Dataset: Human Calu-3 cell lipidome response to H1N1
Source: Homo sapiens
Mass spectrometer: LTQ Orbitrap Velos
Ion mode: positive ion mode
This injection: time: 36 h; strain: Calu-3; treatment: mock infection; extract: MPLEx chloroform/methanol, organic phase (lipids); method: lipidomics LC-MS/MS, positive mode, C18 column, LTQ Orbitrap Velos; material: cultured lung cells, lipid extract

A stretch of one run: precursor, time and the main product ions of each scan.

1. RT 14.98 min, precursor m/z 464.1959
{117.008, 0.05} {125.000, 0.18} {163.015, 0.40} {171.138, 0.13} {176.992, 0.12} {181.026, 0.12} {184.073, 0.07} {202.194, 0.04} {242.173, 0.07} {269.248, 0.05} {270.243, 0.19} {275.008, 0.16} {276.012, 0.07} {292.301, 0.10} {310.307, 0.05} {321.228, 0.04} {335.338, 0.04} {351.038, 0.11} {352.042, 0.14} {405.239, 1.00} {407.102, 0.12} {408.105, 0.45}

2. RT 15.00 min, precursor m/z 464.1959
{258.133, 0.04} {258.954, 0.03} {265.276, 0.04} {267.035, 0.03} {269.117, 0.03} {274.195, 0.03} {310.303, 0.13} {327.215, 0.09} {352.123, 0.04} {387.369, 0.04} {400.375, 0.03} {405.264, 1.00} {406.159, 0.04} {407.160, 0.24} {408.181, 0.83} {409.293, 0.04} {433.133, 0.15} {434.245, 0.09} {445.363, 0.07} {446.497, 0.33} {447.225, 0.19} {455.327, 0.04}

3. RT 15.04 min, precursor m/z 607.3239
{152.912, 0.16} {169.024, 0.32} {184.183, 0.20} {203.100, 0.37} {265.244, 0.31} {267.233, 0.56} {317.183, 0.15} {320.142, 0.26} {322.185, 0.12} {366.358, 0.13} {428.388, 0.63} {496.383, 0.30} {511.849, 0.35} {521.296, 0.23} {523.297, 0.13} {547.244, 0.32} {552.356, 0.78} {564.418, 0.50} {573.270, 0.19} {578.437, 0.56} {590.175, 1.00} {591.183, 0.77}

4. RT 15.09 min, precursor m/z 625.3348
{273.718, 0.25} {289.204, 0.24} {343.332, 0.28} {381.333, 0.18} {382.398, 0.24} {418.905, 0.19} {437.221, 0.50} {495.680, 0.17} {497.449, 0.20} {509.429, 0.19} {522.483, 0.18} {536.586, 0.21} {540.169, 0.17} {565.340, 1.00} {569.358, 0.15} {581.279, 0.21} {582.315, 0.18} {589.367, 0.16} {595.542, 0.34} {607.233, 0.29} {608.404, 0.54} {616.498, 0.18}

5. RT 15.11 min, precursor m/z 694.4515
{520.369, 1.00} {521.343, 0.04} {540.200, 0.04} {633.302, 0.04} {694.461, 0.18}

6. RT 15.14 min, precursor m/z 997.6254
{474.330, 0.19} {478.443, 0.41} {492.560, 0.10} {517.182, 0.12} {520.449, 1.00} {543.082, 0.29} {556.503, 0.16} {610.604, 0.12} {639.508, 0.13} {841.753, 0.12} {868.026, 0.10} {877.463, 0.10} {899.714, 0.15} {913.147, 0.10} {934.672, 0.23} {936.692, 0.27} {937.659, 0.22} {960.216, 0.13} {979.217, 0.22} {980.108, 0.33} {980.734, 0.18} {985.325, 0.19}

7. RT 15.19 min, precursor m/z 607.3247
{247.232, 0.04} {265.119, 0.06} {267.325, 0.03} {317.006, 0.04} {335.064, 0.03} {365.290, 0.50} {427.228, 0.38} {449.522, 0.04} {453.381, 0.05} {511.150, 0.45} {522.302, 0.36} {546.235, 0.04} {569.156, 0.04} {589.264, 1.00} {590.026, 0.12}

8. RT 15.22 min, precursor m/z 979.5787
{337.353, 0.05} {361.270, 0.03} {460.378, 0.09} {478.302, 0.44} {484.360, 0.19} {502.412, 1.00} {961.727, 0.03}

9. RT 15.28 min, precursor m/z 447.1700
{215.113, 0.07} {223.059, 0.05} {241.251, 0.05} {258.984, 0.13} {271.197, 0.14} {279.112, 0.15} {335.144, 0.80} {391.112, 1.00}

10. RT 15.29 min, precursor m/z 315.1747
{117.045, 1.00} {121.040, 0.03} {193.084, 0.19} {195.060, 0.08} {297.162, 0.12}

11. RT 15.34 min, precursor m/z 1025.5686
{463.349, 0.07} {481.234, 0.15} {502.385, 0.18} {523.531, 0.13} {524.377, 0.98} {546.242, 0.15} {547.249, 0.32} {548.354, 0.16} {647.380, 0.05} {668.440, 0.06} {807.401, 0.05} {903.402, 0.32} {944.872, 0.05} {945.653, 0.05} {963.641, 0.05} {964.562, 1.00} {965.479, 0.10} {982.522, 0.05} {994.631, 0.05} {1006.827, 0.07} {1007.793, 0.21} {1008.691, 0.05}

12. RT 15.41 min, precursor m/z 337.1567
{95.099, 0.15} {121.122, 0.13} {123.095, 0.17} {133.159, 0.10} {137.009, 0.09} {145.102, 0.08} {147.110, 0.09} {149.129, 0.12} {161.151, 0.15} {163.109, 0.16} {165.121, 0.14} {175.134, 0.16} {177.188, 0.10} {189.129, 0.09} {203.188, 0.11} {205.251, 0.09} {207.214, 0.08} {235.261, 0.09} {261.241, 0.11} {263.245, 0.37} {301.243, 0.11} {319.244, 1.00}

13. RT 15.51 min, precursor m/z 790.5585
{184.123, 0.07} {265.188, 0.05} {591.469, 0.05} {605.577, 1.00} {610.302, 0.03} {701.971, 0.04} {703.257, 0.04} {713.545, 0.06} {729.456, 0.07} {730.365, 0.07} {733.450, 0.04} {746.788, 0.05} {759.885, 0.04} {772.767, 0.08} {773.603, 0.62}

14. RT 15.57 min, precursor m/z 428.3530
{208.952, 0.10} {270.164, 0.04} {318.914, 1.00} {341.007, 0.12}

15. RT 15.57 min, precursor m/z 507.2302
{95.089, 0.06} {138.145, 0.06} {155.010, 1.00} {184.073, 0.21} {232.911, 0.06} {247.243, 0.08} {248.245, 0.08} {251.964, 0.07} {258.028, 0.07} {265.254, 0.15} {266.256, 0.39} {281.902, 0.07} {353.288, 0.09} {420.257, 0.29}

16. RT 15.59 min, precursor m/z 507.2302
{184.049, 0.03} {283.208, 0.04} {404.331, 0.03} {419.229, 0.11} {420.316, 1.00} {447.276, 0.08} {449.200, 0.04} {451.165, 0.11} {463.309, 0.04} {464.259, 0.03} {465.351, 0.07} {477.298, 0.07} {479.299, 0.05} {488.915, 0.09} {489.518, 0.17} {490.350, 0.06} {498.403, 0.10}

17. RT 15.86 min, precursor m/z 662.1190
{170.176, 0.22} {198.092, 1.00} {337.874, 0.08} {502.187, 0.07} {513.155, 0.07} {516.769, 0.09} {542.281, 0.38} {546.616, 0.09} {564.566, 0.10} {575.527, 0.07} {577.188, 0.08} {578.351, 0.08} {584.934, 0.11} {587.121, 0.13} {600.078, 0.11} {601.351, 0.34} {605.481, 0.21} {618.416, 0.29} {643.640, 0.35} {644.505, 0.51} {645.803, 0.09} {653.239, 0.08}

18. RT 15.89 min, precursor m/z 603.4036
{259.177, 0.08} {265.257, 0.11} {267.305, 0.06} {319.141, 0.08} {361.203, 0.07} {383.412, 0.08} {418.413, 0.15} {473.696, 0.06} {474.303, 0.10} {498.295, 0.07} {500.314, 0.08} {505.232, 0.06} {518.334, 1.00} {519.282, 0.09} {543.454, 0.21} {544.210, 0.16} {545.398, 0.29} {547.137, 0.11} {558.962, 0.06} {567.078, 0.06} {585.420, 0.37} {594.508, 0.15}

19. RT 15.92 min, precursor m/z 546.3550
{184.047, 0.73} {207.949, 0.05} {441.282, 0.25} {459.297, 0.22} {485.256, 0.09} {487.276, 0.10} {516.285, 0.03} {527.526, 0.03} {528.377, 1.00} {529.422, 0.38}

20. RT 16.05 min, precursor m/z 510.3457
{184.117, 0.18} {185.084, 0.06} {186.086, 0.06} {449.254, 0.24} {467.405, 0.03} {490.414, 0.04} {492.466, 1.00}

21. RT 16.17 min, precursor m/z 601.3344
{573.141, 1.00} {583.560, 0.12}

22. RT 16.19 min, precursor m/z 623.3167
{265.043, 0.04} {282.944, 1.00} {341.368, 0.04} {357.088, 0.08} {605.381, 0.13}

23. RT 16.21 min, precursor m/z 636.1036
{253.941, 0.05} {265.159, 0.05} {289.008, 0.05} {295.284, 0.12} {322.083, 0.05} {336.272, 0.09} {394.367, 0.07} {455.418, 0.40} {456.383, 0.12} {490.288, 0.05} {491.443, 0.05} {532.266, 0.09} {575.391, 0.14} {576.451, 0.10} {579.212, 0.10} {580.212, 0.08} {599.755, 0.08} {611.105, 0.06} {611.986, 0.05} {617.412, 0.40} {618.533, 1.00} {626.945, 0.13}

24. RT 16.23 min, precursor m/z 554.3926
{381.247, 0.04} {494.205, 0.04} {496.436, 1.00} {518.492, 0.04} {523.566, 0.03} {536.410, 0.19} {537.422, 0.66} {546.148, 0.07}

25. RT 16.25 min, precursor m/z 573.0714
{183.998, 0.09} {260.961, 0.24} {313.248, 0.07} {425.236, 0.07} {427.216, 0.08} {441.334, 0.09} {467.283, 0.31} {468.311, 0.13} {485.315, 0.21} {497.329, 0.09} {511.224, 0.83} {512.451, 0.25} {513.345, 0.23} {514.494, 0.19} {515.357, 0.11} {517.159, 0.14} {529.311, 0.07} {540.405, 0.08} {554.384, 0.64} {555.449, 1.00} {556.447, 0.20} {564.147, 0.19}

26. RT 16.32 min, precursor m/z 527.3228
{191.088, 0.42} {342.367, 0.20} {398.178, 0.35} {453.342, 0.03} {454.359, 0.32} {471.213, 0.05} {484.367, 0.05} {509.373, 0.34} {510.352, 1.00} {518.315, 0.04}

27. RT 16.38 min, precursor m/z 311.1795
{105.083, 0.15} {143.116, 0.25} {161.023, 0.14} {167.132, 0.34} {169.056, 0.13} {179.079, 0.10} {181.145, 0.25} {193.052, 0.30} {197.148, 0.15} {199.054, 0.08} {211.191, 0.13} {211.988, 0.14} {233.237, 1.00} {251.188, 0.34} {252.271, 0.09} {255.141, 0.10} {265.210, 0.16} {267.932, 0.28} {276.252, 0.09} {279.125, 0.08} {293.190, 0.54} {294.208, 0.20}

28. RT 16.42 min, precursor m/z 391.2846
{161.080, 0.18} {193.069, 0.06} {223.135, 0.05} {237.040, 0.06} {273.338, 0.04} {293.258, 0.04} {317.370, 0.03} {331.133, 0.12} {335.043, 1.00} {336.164, 0.05} {347.188, 0.05} {370.294, 0.05} {373.312, 0.17}

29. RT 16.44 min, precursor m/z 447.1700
{221.117, 0.07} {223.100, 0.04} {259.075, 0.04} {279.146, 0.05} {309.135, 0.07} {327.205, 0.05} {335.061, 0.17} {391.120, 1.00} {429.295, 0.06} {447.174, 0.72}

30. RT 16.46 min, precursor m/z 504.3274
{240.272, 0.04} {259.130, 0.04} {297.313, 0.03} {298.031, 0.04} {357.113, 0.04} {363.389, 0.47} {375.776, 0.05} {388.453, 0.04} {399.971, 0.04} {406.256, 0.08} {417.225, 0.14} {443.148, 0.36} {444.131, 0.04} {445.380, 0.13} {446.464, 0.04} {448.268, 0.04} {461.064, 0.19} {461.882, 0.12} {466.355, 0.07} {486.284, 0.21} {487.329, 0.17} {504.330, 1.00}
